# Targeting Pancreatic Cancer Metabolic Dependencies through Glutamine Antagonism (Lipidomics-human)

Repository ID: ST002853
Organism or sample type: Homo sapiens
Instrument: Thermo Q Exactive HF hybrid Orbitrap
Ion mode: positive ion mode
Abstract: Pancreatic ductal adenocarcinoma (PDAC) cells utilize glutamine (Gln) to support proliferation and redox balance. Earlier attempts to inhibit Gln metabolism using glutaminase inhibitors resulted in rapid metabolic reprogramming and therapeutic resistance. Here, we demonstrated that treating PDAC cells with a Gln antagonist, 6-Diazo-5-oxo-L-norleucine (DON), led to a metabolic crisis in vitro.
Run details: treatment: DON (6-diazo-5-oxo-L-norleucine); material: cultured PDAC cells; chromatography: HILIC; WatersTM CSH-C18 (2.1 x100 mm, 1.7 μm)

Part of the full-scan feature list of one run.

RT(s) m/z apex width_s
114 215.2231 3.7e4 120
116 166.0977 9.5e4 146
120 123.9550 3.7e4 111
122 164.9815 1.1e5 120
122 121.9582 6.8e4 112
124 125.1076 9.1e4 100
124 279.0932 3.6e4 85
124 129.1388 3.5e4 118
125 85.0768 8.5e4 100
125 81.0455 7.0e4 137
125 145.0141 3.6e4 27
127 99.0922 9.7e4 96
127 217.1045 4.3e4 31
131 144.9513 2.9e4 24
132 193.0949 6.2e4 9
132 284.1965 4.4e4 19
132 73.0768 4.3e4 81
133 112.0510 1.4e5 127
135 212.0386 7.2e4 19
135 193.1337 4.0e4 48
135 797.5290 2.6e4 5
136 212.1514 7.2e4 11
136 240.1422 5.5e4 39
136 573.4870 3.5e4 7
137 547.4712 1.0e5 9
137 792.5721 8.1e4 8
137 766.5582 5.5e4 7
137 212.0406 5.2e4 14
137 363.2890 3.3e4 7
138 337.2735 1.0e5 12
138 629.5505 7.7e4 10
138 367.3203 6.2e4 7
138 365.3048 5.1e4 7
138 341.3046 4.7e4 7
138 601.5183 4.1e4 10
138 775.5475 4.0e4 7
138 906.6028 3.7e4 12
138 602.5209 2.6e4 5
140 790.5574 1.6e5 16
140 646.6125 1.2e5 16
